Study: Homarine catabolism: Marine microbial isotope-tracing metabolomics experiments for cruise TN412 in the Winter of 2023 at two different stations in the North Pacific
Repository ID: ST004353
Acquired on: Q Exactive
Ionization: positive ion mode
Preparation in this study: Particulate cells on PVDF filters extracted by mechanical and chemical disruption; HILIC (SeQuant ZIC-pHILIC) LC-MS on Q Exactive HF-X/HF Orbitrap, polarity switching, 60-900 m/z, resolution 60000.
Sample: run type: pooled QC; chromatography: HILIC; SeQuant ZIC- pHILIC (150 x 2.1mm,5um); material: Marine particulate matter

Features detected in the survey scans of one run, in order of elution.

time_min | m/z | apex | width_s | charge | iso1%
8.10 | 121.090 | 7.2e4 | 12 | - | -
8.10 | 85.077 | 3.5e4 | 64 | - | -
8.10 | 70.041 | 3.4e4 | 5 | - | -
8.10 | 85.052 | 3.1e4 | 16 | - | -
8.12 | 242.150 | 1.9e5 | 16 | - | -
8.12 | 123.103 | 1.4e5 | 13 | - | -
8.12 | 120.087 | 1.1e5 | 11 | - | -
8.12 | 180.052 | 9.4e4 | 11 | - | -
8.12 | 210.059 | 8.9e4 | 11 | - | -
8.12 | 152.048 | 6.4e4 | 39 | - | -
8.13 | 74.061 | 1.1e5 | 220 | - | -
8.13 | 222.134 | 8.3e4 | 16 | - | -
8.13 | 118.420 | 5.8e4 | 4 | - | -
8.13 | 96.045 | 5.3e4 | 22 | - | -
8.13 | 97.040 | 5.2e4 | 18 | - | -
8.15 | 166.098 | 3.6e4 | 9 | - | -
8.15 | 198.124 | 3.3e4 | 62 | - | -
8.16 | 183.077 | 1.4e5 | 17 | - | -
8.16 | 108.081 | 4.2e4 | 47 | - | -
8.16 | 171.138 | 3.9e4 | 16 | - | -
8.16 | 230.248 | 3.4e4 | 54 | - | -
8.18 | 133.072 | 1.5e5 | 8 | - | -
8.18 | 155.054 | 1.2e5 | 10 | - | -
8.18 | 130.087 | 6.5e4 | 51 | - | -
8.18 | 171.028 | 4.3e4 | 7 | - | -
8.18 | 195.123 | 3.5e4 | 51 | - | -
8.18 | 84.081 | 3.2e4 | 22 | - | -
8.18 | 93.045 | 2.6e4 | 15 | - | -
8.20 | 213.124 | 4.0e4 | 18 | - | -
8.20 | 181.123 | 3.9e4 | 8 | - | -
8.20 | 243.154 | 3.1e4 | 6 | - | -
8.20 | 139.988 | 2.9e4 | 34 | - | -
8.21 | 157.097 | 1.8e5 | 15 | - | -
8.21 | 268.104 | 6.6e4 | 20 | - | -
8.21 | 461.139 | 4.9e4 | 77 | - | -
8.21 | 73.066 | 4.2e4 | 36 | - | -
8.21 | 111.067 | 3.8e4 | 71 | - | -
8.21 | 109.076 | 3.1e4 | 22 | - | -
8.21 | 199.181 | 3.1e4 | 23 | - | -
8.21 | 187.144 | 2.9e4 | 15 | - | -
8.21 | 203.139 | 2.8e4 | 8 | - | -
8.23 | 166.108 | 7.6e4 | 16 | - | -
8.23 | 228.123 | 3.3e4 | 45 | - | -
8.23 | 142.123 | 2.7e4 | 18 | - | -
8.24 | 152.057 | 1.5e5 | 15 | - | -
8.24 | 118.123 | 5.1e4 | 18 | - | -
8.24 | 159.031 | 3.6e4 | 42 | - | -
8.24 | 272.033 | 2.8e4 | 9 | - | -
8.26 | 423.183 | 4.6e4 | 76 | - | -
8.26 | 223.097 | 4.2e4 | 37 | - | -
8.26 | 245.096 | 3.5e4 | 9 | - | -
8.26 | 282.030 | 2.4e4 | 18 | - | -
8.27 | 172.116 | 2.4e5 | 221 | - | -
8.27 | 95.050 | 7.6e4 | 103 | - | -
8.27 | 177.055 | 5.0e4 | 76 | - | -
8.27 | 246.134 | 3.1e4 | 9 | - | -
8.27 | 186.124 | 2.8e4 | 30 | - | -
8.27 | 428.276 | 2.5e4 | 13 | - | -
8.29 | 306.060 | 3.7e4 | 9 | - | -
8.29 | 149.117 | 3.2e4 | 49 | - | -
8.29 | 95.019 | 2.4e4 | 15 | - | -
8.30 | 445.166 | 1.0e5 | 106 | - | -
8.30 | 251.055 | 9.8e4 | 114 | - | -
8.30 | 233.112 | 4.2e4 | 98 | - | -
8.30 | 216.096 | 4.0e4 | 26 | - | -
8.30 | 365.207 | 3.0e4 | 20 | - | -
8.30 | 304.248 | 2.6e4 | 12 | - | -
8.30 | 111.117 | 2.4e4 | 11 | - | -
8.32 | 310.311 | 2.9e4 | 14 | - | -
8.32 | 252.025 | 2.6e4 | 10 | - | -
8.33 | 91.051 | 2.7e4 | 24 | - | -
8.35 | 112.421 | 3.8e4 | 11 | - | -
8.35 | 315.301 | 3.0e4 | 31 | - | -
8.35 | 151.062 | 2.9e4 | 8 | - | -
8.35 | 148.039 | 2.9e4 | 55 | - | -
8.35 | 164.092 | 2.5e4 | 18 | - | -
8.36 | 133.032 | 8.6e4 | 15 | - | -
8.36 | 112.051 | 6.1e4 | 6 | - | -
8.36 | 392.288 | 4.1e4 | 81 | - | -
8.36 | 356.192 | 3.1e4 | 17 | - | -
8.36 | 144.066 | 2.9e4 | 33 | - | -
8.36 | 169.122 | 2.4e4 | 6 | - | -
8.38 | 176.092 | 5.3e4 | 14 | - | -
8.38 | 193.021 | 3.3e4 | 13 | - | -
8.38 | 231.134 | 2.4e4 | 29 | - | -
8.39 | 202.013 | 6.4e4 | 17 | - | -
8.41 | 186.039 | 1.6e5 | 18 | - | -
8.41 | 284.295 | 8.0e4 | 30 | - | -
8.41 | 117.066 | 3.3e4 | 19 | - | -
8.41 | 196.081 | 2.5e4 | 12 | - | -
8.41 | 60.058 | 2.4e4 | 19 | - | -
8.43 | 84.045 | 5.1e4 | 16 | - | -
8.43 | 277.095 | 4.1e4 | 50 | - | -
8.43 | 128.071 | 3.9e4 | 52 | - | -
8.43 | 165.054 | 3.2e4 | 6 | - | -
8.43 | 208.170 | 2.6e4 | 8 | - | -
8.44 | 307.044 | 1.1e5 | 16 | - | -
8.44 | 291.070 | 7.7e4 | 18 | - | -
8.44 | 269.088 | 7.4e4 | 14 | - | -
8.44 | 124.043 | 6.8e4 | 5 | - | -
8.44 | 116.017 | 3.6e4 | 41 | - | -
8.44 | 156.991 | 2.9e4 | 30 | - | -
8.44 | 141.091 | 2.8e4 | 11 | - | -
8.44 | 232.041 | 2.5e4 | 7 | - | -
8.46 | 160.097 | 2.1e5 | 16 | - | -
8.46 | 170.970 | 5.0e4 | 20 | - | -
8.46 | 138.043 | 4.5e4 | 14 | - | -
8.46 | 167.107 | 2.8e4 | 11 | - | -
8.47 | 152.071 | 4.4e4 | 13 | - | -
8.47 | 166.046 | 2.7e4 | 37 | - | -
8.49 | 111.081 | 3.3e4 | 9 | - | -
8.50 | 146.081 | 4.0e4 | 16 | - | -
8.50 | 101.108 | 3.8e4 | 71 | - | -
8.50 | 101.072 | 3.4e4 | 43 | - | -
8.50 | 166.086 | 2.6e4 | 19 | - | -
8.50 | 111.044 | 2.5e4 | 14 | - | -
8.52 | 213.094 | 9.1e4 | 34 | - | -
8.52 | 236.073 | 8.5e4 | 116 | - | -
8.52 | 163.076 | 4.6e4 | 43 | - | -
8.52 | 160.108 | 3.8e4 | 10 | - | -
8.52 | 128.082 | 3.5e4 | 24 | - | -
8.52 | 112.025 | 2.6e4 | 41 | - | -
8.52 | 106.075 | 2.6e4 | 21 | - | -
8.52 | 89.060 | 2.5e4 | 42 | - | -
8.53 | 312.025 | 2.4e4 | 14 | - | -
8.56 | 126.092 | 5.0e4 | 18 | - | -
8.56 | 161.092 | 4.5e4 | 31 | - | -
8.56 | 105.045 | 3.4e4 | 60 | - | -
8.56 | 215.089 | 3.3e4 | 12 | - | -
8.56 | 94.930 | 3.0e4 | 34 | - | -
8.58 | 123.021 | 6.9e4 | 10 | - | -
8.58 | 201.025 | 4.8e4 | 12 | - | -
8.58 | 245.096 | 3.4e4 | 6 | - | -
8.58 | 160.023 | 2.8e4 | 34 | - | -
8.58 | 190.050 | 2.6e4 | 7 | - | -
8.59 | 113.000 | 1.0e5 | 9 | - | -
8.59 | 399.109 | 7.9e4 | 174 | - | -
8.59 | 112.421 | 3.5e4 | 15 | - | -
8.59 | 149.060 | 2.4e4 | 32 | - | -
8.61 | 163.013 | 3.4e4 | 12 | - | -
8.61 | 114.128 | 3.4e4 | 32 | - | -
8.61 | 123.117 | 3.1e4 | 34 | - | -
8.61 | 184.995 | 2.5e4 | 9 | - | -
8.62 | 217.089 | 4.2e4 | 19 | - | -
8.64 | 347.145 | 8.5e4 | 17 | - | -
8.64 | 67.042 | 2.7e4 | 49 | - | -
8.66 | 188.071 | 1.3e5 | 11 | - | -
8.66 | 205.097 | 8.6e4 | 13 | - | -
8.66 | 338.056 | 4.6e4 | 30 | - | -
8.66 | 141.066 | 4.4e4 | 16 | - | -
8.66 | 150.027 | 4.0e4 | 28 | - | -
8.66 | 225.079 | 3.7e4 | 15 | - | -
8.66 | 188.038 | 3.5e4 | 12 | - | -
8.66 | 101.060 | 2.9e4 | 22 | - | -
8.66 | 114.055 | 2.6e4 | 8 | - | -
8.67 | 199.170 | 4.5e4 | 37 | - | -
8.67 | 107.086 | 2.5e4 | 6 | - | -
8.69 | 339.621 | 2.7e4 | 9 | - | -
8.69 | 122.097 | 2.5e4 | 30 | - | -
8.70 | 112.051 | 1.0e5 | 11 | - | -
8.70 | 159.077 | 2.4e4 | 10 | - | -
8.72 | 176.128 | 9.0e4 | 16 | - | -
8.73 | 186.113 | 1.6e5 | 14 | - | -
8.73 | 368.098 | 2.6e4 | 8 | - | -
8.73 | 310.311 | 2.5e4 | 12 | - | -
8.75 | 355.369 | 3.5e4 | 37 | - | -
8.76 | 112.051 | 2.2e5 | 5 | - | -
8.76 | 166.050 | 4.7e4 | 73 | - | -
8.76 | 146.081 | 3.6e4 | 5 | - | -
8.76 | 428.276 | 3.1e4 | 19 | - | -
8.76 | 365.208 | 2.9e4 | 14 | - | -
8.76 | 206.103 | 2.9e4 | 11 | - | -
8.76 | 170.129 | 2.6e4 | 18 | - | -
8.76 | 131.118 | 2.6e4 | 24 | - | -
8.78 | 143.040 | 3.0e4 | 21 | - | -
8.78 | 60.058 | 2.8e4 | 14 | - | -
8.79 | 112.421 | 3.8e4 | 5 | - | -
8.81 | 282.049 | 4.8e4 | 11 | - | -
8.81 | 201.196 | 4.4e4 | 28 | - | -
8.81 | 135.102 | 4.1e4 | 43 | - | -
8.81 | 204.087 | 2.6e4 | 13 | - | -
8.81 | 111.045 | 2.5e4 | 10 | - | -
8.82 | 266.075 | 4.2e4 | 15 | - | -
8.84 | 244.093 | 1.3e5 | 10 | - | -
8.84 | 185.092 | 8.9e4 | 15 | - | -
8.86 | 143.082 | 1.9e5 | 13 | - | -
8.86 | 153.139 | 3.6e4 | 31 | - | -
8.86 | 148.061 | 3.0e4 | 7 | - | -
8.89 | 245.096 | 3.0e4 | 16 | - | -
8.89 | 173.129 | 2.8e4 | 5 | - | -
8.89 | 165.068 | 2.8e4 | 12 | - | -
8.90 | 158.081 | 1.6e5 | 19 | - | -
8.90 | 256.059 | 4.9e4 | 27 | - | -
8.90 | 356.192 | 4.9e4 | 14 | - | -
8.90 | 82.066 | 3.4e4 | 106 | - | -
8.90 | 172.110 | 3.0e4 | 16 | - | -
8.90 | 153.091 | 3.0e4 | 9 | - | -
8.92 | 219.048 | 3.5e4 | 16 | - | -
8.92 | 97.077 | 3.3e4 | 27 | - | -
8.93 | 93.070 | 1.2e5 | 306 | - | -
8.93 | 164.136 | 3.3e4 | 56 | - | -
8.93 | 129.066 | 3.1e4 | 17 | - | -
8.95 | 180.125 | 1.6e5 | 18 | - | -
8.95 | 112.421 | 4.1e4 | 17 | - | -
8.95 | 357.099 | 4.1e4 | 17 | - | -
8.95 | 159.085 | 3.3e4 | 11 | - | -
8.96 | 170.118 | 2.4e5 | 13 | - | -
8.96 | 181.122 | 2.3e5 | 18 | - | -
8.96 | 121.032 | 1.5e5 | 3 | - | -
8.96 | 209.084 | 1.5e5 | 13 | - | -
8.96 | 176.105 | 1.0e5 | 17 | - | -
8.96 | 99.056 | 9.1e4 | 29 | - | -
8.96 | 174.113 | 6.0e4 | 22 | - | -
8.96 | 179.121 | 3.6e4 | 15 | - | -
8.96 | 130.087 | 3.6e4 | 19 | - | -
8.96 | 69.045 | 3.0e4 | 13 | - | -
8.96 | 340.348 | 3.0e4 | 42 | - | -
8.96 | 127.050 | 2.7e4 | 7 | - | -
8.96 | 428.276 | 2.7e4 | 12 | - | -
8.98 | 163.110 | 4.6e4 | 12 | - | -
8.98 | 180.118 | 3.8e4 | 17 | - | -
8.98 | 195.123 | 3.6e4 | 31 | - | -
8.99 | 221.084 | 3.4e4 | 13 | - | -
8.99 | 64.017 | 3.1e4 | 26 | - | -
8.99 | 179.115 | 3.1e4 | 8 | - | -
8.99 | 151.097 | 2.7e4 | 23 | - | -
8.99 | 178.118 | 2.4e4 | 18 | - | -
9.01 | 176.111 | 4.0e4 | 18 | - | -
9.01 | 60.058 | 3.3e4 | 12 | - | -
9.01 | 128.082 | 3.2e4 | 39 | - | -
9.02 | 166.975 | 6.7e4 | 23 | - | -
9.02 | 162.059 | 2.8e4 | 13 | - | -
9.02 | 87.056 | 2.7e4 | 51 | - | -
9.02 | 169.122 | 2.5e4 | 9 | - | -
9.04 | 285.145 | 2.2e5 | 16 | 1 | 17
9.04 | 197.115 | 1.6e5 | 13 | - | -
9.04 | 255.120 | 1.5e5 | 11 | - | -
9.04 | 163.098 | 1.3e5 | 17 | - | -
9.04 | 135.030 | 1.3e5 | 12 | - | -
9.04 | 96.081 | 9.5e4 | 53 | - | -
9.04 | 191.010 | 6.8e4 | 11 | - | -
9.04 | 213.110 | 5.3e4 | 6 | - | -
9.04 | 123.021 | 3.7e4 | 20 | - | -
9.04 | 162.095 | 3.1e4 | 7 | - | -
9.04 | 236.113 | 2.9e4 | 17 | - | -
9.04 | 355.369 | 2.8e4 | 18 | - | -
9.04 | 198.113 | 2.7e4 | 28 | - | -
9.04 | 282.030 | 2.5e4 | 9 | - | -
9.04 | 177.108 | 2.5e4 | 13 | - | -
9.06 | 146.118 | 2.3e5 | 13 | - | -
9.06 | 325.088 | 1.1e5 | 9 | - | -
9.06 | 175.036 | 8.1e4 | 9 | - | -
9.06 | 237.146 | 6.1e4 | 14 | - | -
9.06 | 196.021 | 5.6e4 | 10 | - | -
9.06 | 110.035 | 5.1e4 | 15 | - | -
9.06 | 385.127 | 4.2e4 | 12 | - | -
9.06 | 341.062 | 4.0e4 | 8 | - | -
9.06 | 95.019 | 3.0e4 | 68 | - | -
9.06 | 127.087 | 2.8e4 | 10 | - | -
9.06 | 141.066 | 2.6e4 | 10 | - | -
9.06 | 171.138 | 2.6e4 | 19 | - | -
9.06 | 168.066 | 2.4e4 | 8 | - | -
9.07 | 166.065 | 4.4e4 | 50 | - | -
9.07 | 122.081 | 4.4e4 | 11 | - | -
9.07 | 166.046 | 3.7e4 | 15 | - | -
9.07 | 117.066 | 3.5e4 | 66 | - | -
9.07 | 141.114 | 3.4e4 | 46 | - | -
9.07 | 245.150 | 2.7e4 | 43 | - | -
9.09 | 153.041 | 3.5e4 | 11 | - | -
9.09 | 245.096 | 2.8e4 | 6 | - | -
9.09 | 83.015 | 2.4e4 | 8 | - | -
9.10 | 122.007 | 8.8e4 | 45 | - | -
9.10 | 206.139 | 5.4e4 | 14 | - | -
9.10 | 206.025 | 5.3e4 | 17 | - | -
9.10 | 190.051 | 4.2e4 | 19 | - | -
9.10 | 154.086 | 3.0e4 | 10 | - | -
9.10 | 215.102 | 2.5e4 | 11 | - | -
9.12 | 112.087 | 5.7e4 | 49 | - | -
9.12 | 89.080 | 3.5e4 | 8 | - | -
9.12 | 290.033 | 3.2e4 | 33 | - | -
9.12 | 310.311 | 3.2e4 | 59 | - | -
9.13 | 257.153 | 7.6e4 | 80 | - | -
9.15 | 110.072 | 4.9e4 | 116 | - | -
9.15 | 167.154 | 3.0e4 | 60 | - | -
9.15 | 149.060 | 2.8e4 | 9 | - | -
9.15 | 123.067 | 2.6e4 | 8 | - | -
9.16 | 122.032 | 5.4e4 | 10 | - | -
9.16 | 162.076 | 5.2e4 | 15 | - | -
9.18 | 173.092 | 1.8e5 | 12 | - | -
9.18 | 275.091 | 1.1e5 | 35 | - | -
9.18 | 99.056 | 8.8e4 | 52 | - | -
9.19 | 82.014 | 9.0e4 | 28 | - | -
9.19 | 149.117 | 3.2e4 | 78 | - | -
9.19 | 148.039 | 2.7e4 | 6 | - | -
9.19 | 143.049 | 2.5e4 | 23 | - | -
9.22 | 78.956 | 7.0e4 | 14 | - | -
9.22 | 189.124 | 5.1e4 | 14 | - | -
9.22 | 93.045 | 4.7e4 | 16 | - | -
9.22 | 152.047 | 4.6e4 | 69 | - | -
9.22 | 181.105 | 3.8e4 | 14 | - | -
9.22 | 222.113 | 3.4e4 | 41 | - | -
9.22 | 168.102 | 3.3e4 | 13 | - | -
9.22 | 340.029 | 3.2e4 | 21 | - | -
9.22 | 167.076 | 3.0e4 | 11 | - | -
9.22 | 162.929 | 3.0e4 | 30 | - | -
9.22 | 181.031 | 2.8e4 | 31 | - | -
9.22 | 173.129 | 2.7e4 | 8 | - | -
9.22 | 127.075 | 2.5e4 | 7 | - | -
9.22 | 84.012 | 2.4e4 | 14 | - | -
9.24 | 213.094 | 8.6e4 | 18 | - | -
9.24 | 166.086 | 7.2e4 | 13 | - | -
9.24 | 188.055 | 3.7e4 | 11 | - | -
9.25 | 62.983 | 8.9e4 | 27 | - | -
9.25 | 129.103 | 6.5e4 | 15 | - | -
9.25 | 461.139 | 3.5e4 | 12 | - | -
9.25 | 60.058 | 2.8e4 | 11 | - | -
9.25 | 252.025 | 2.6e4 | 12 | - | -
9.25 | 96.958 | 2.6e4 | 20 | - | -
9.25 | 154.086 | 2.5e4 | 6 | - | -
9.27 | 488.178 | 1.2e5 | 12 | 1 | 26
9.27 | 255.107 | 3.6e4 | 8 | - | -
9.29 | 293.063 | 2.0e5 | 11 | 1 | 15
9.29 | 272.134 | 7.7e4 | 8 | - | -
9.29 | 267.120 | 2.7e4 | 9 | - | -
9.29 | 167.070 | 2.6e4 | 12 | - | -
9.30 | 120.973 | 5.7e4 | 49 | - | -
9.30 | 170.129 | 2.8e4 | 8 | - | -
9.30 | 355.368 | 2.4e4 | 18 | - | -
9.32 | 290.034 | 2.4e4 | 10 | - | -
9.33 | 186.944 | 5.7e4 | 31 | - | -
9.33 | 202.918 | 4.0e4 | 65 | - | -
9.33 | 112.421 | 3.6e4 | 26 | - | -
9.35 | 274.057 | 8.7e4 | 44 | - | -
9.35 | 130.087 | 8.1e4 | 14 | - | -
9.36 | 228.134 | 9.1e4 | 11 | - | -
9.36 | 315.159 | 5.0e4 | 98 | - | -
9.36 | 368.067 | 3.1e4 | 18 | - | -
9.36 | 168.066 | 2.8e4 | 11 | - | -
9.36 | 164.149 | 2.6e4 | 12 | - | -
9.38 | 112.051 | 4.1e4 | 15 | - | -
9.38 | 112.175 | 3.3e4 | 7 | - | -
9.38 | 119.084 | 3.1e4 | 22 | - | -
9.38 | 156.991 | 2.7e4 | 21 | - | -
9.38 | 73.085 | 2.7e4 | 15 | - | -
9.39 | 130.050 | 3.2e4 | 8 | - | -
9.41 | 82.014 | 1.0e5 | 20 | - | -
9.41 | 209.148 | 4.9e4 | 15 | - | -
9.41 | 116.017 | 2.9e4 | 73 | - | -
9.41 | 206.103 | 2.6e4 | 12 | - | -
9.41 | 186.113 | 2.4e4 | 15 | - | -
9.42 | 154.134 | 4.1e4 | 8 | - | -
9.42 | 208.139 | 3.6e4 | 11 | - | -
9.42 | 187.108 | 3.5e4 | 53 | - | -
9.42 | 183.102 | 2.5e4 | 11 | - | -
9.44 | 105.074 | 1.7e5 | 151 | - | -
9.44 | 209.142 | 1.6e5 | 11 | - | -
9.44 | 198.124 | 1.4e5 | 12 | - | -
9.44 | 165.152 | 1.1e5 | 10 | - | -
9.44 | 96.081 | 7.6e4 | 55 | - | -
9.44 | 102.128 | 3.8e4 | 66 | - | -
9.44 | 368.098 | 2.5e4 | 24 | - | -
9.44 | 129.077 | 2.5e4 | 18 | - | -
9.45 | 335.986 | 5.6e4 | 11 | - | -
9.45 | 354.099 | 5.2e4 | 24 | - | -
9.45 | 353.957 | 2.9e4 | 6 | - | -
9.45 | 84.081 | 2.5e4 | 19 | - | -
9.47 | 112.062 | 6.7e4 | 11 | - | -
9.47 | 224.095 | 4.7e4 | 17 | - | -
9.47 | 73.066 | 4.3e4 | 85 | - | -
9.47 | 60.058 | 3.1e4 | 9 | - | -
9.47 | 158.843 | 2.8e4 | 7 | - | -
9.47 | 428.276 | 2.7e4 | 12 | - | -
9.49 | 142.869 | 7.0e4 | 9 | - | -
9.49 | 337.983 | 6.0e4 | 9 | - | -
9.49 | 226.180 | 3.2e4 | 11 | - | -
9.50 | 356.067 | 4.6e4 | 14 | - | -
9.50 | 123.117 | 3.3e4 | 17 | - | -
9.50 | 156.845 | 2.7e4 | 8 | - | -
9.52 | 155.107 | 2.6e4 | 42 | - | -
9.53 | 64.017 | 5.2e4 | 14 | - | -
9.53 | 134.081 | 3.9e4 | 19 | - | -
9.55 | 178.108 | 8.3e4 | 14 | - | -
9.55 | 414.120 | 6.2e4 | 12 | - | -
9.55 | 279.159 | 5.5e4 | 34 | - | -
9.55 | 219.048 | 3.4e4 | 58 | - | -
9.55 | 171.138 | 2.8e4 | 12 | - | -
9.55 | 156.079 | 2.7e4 | 9 | - | -
9.56 | 146.081 | 1.2e5 | 14 | - | -
9.56 | 436.270 | 2.5e4 | 17 | - | -
9.58 | 98.985 | 3.9e4 | 19 | - | -
9.58 | 112.421 | 3.2e4 | 8 | - | -
9.58 | 107.084 | 3.1e4 | 22 | - | -
9.58 | 170.027 | 2.4e4 | 28 | - | -
9.59 | 60.045 | 6.5e4 | 146 | - | -
9.59 | 395.759 | 3.9e4 | 24 | - | -
9.61 | 257.267 | 4.2e4 | 26 | - | -
9.62 | 223.064 | 6.3e4 | 11 | - | -
9.62 | 240.109 | 4.6e4 | 17 | - | -
9.62 | 183.161 | 4.2e4 | 88 | - | -
9.62 | 610.700 | 3.8e4 | 22 | - | -
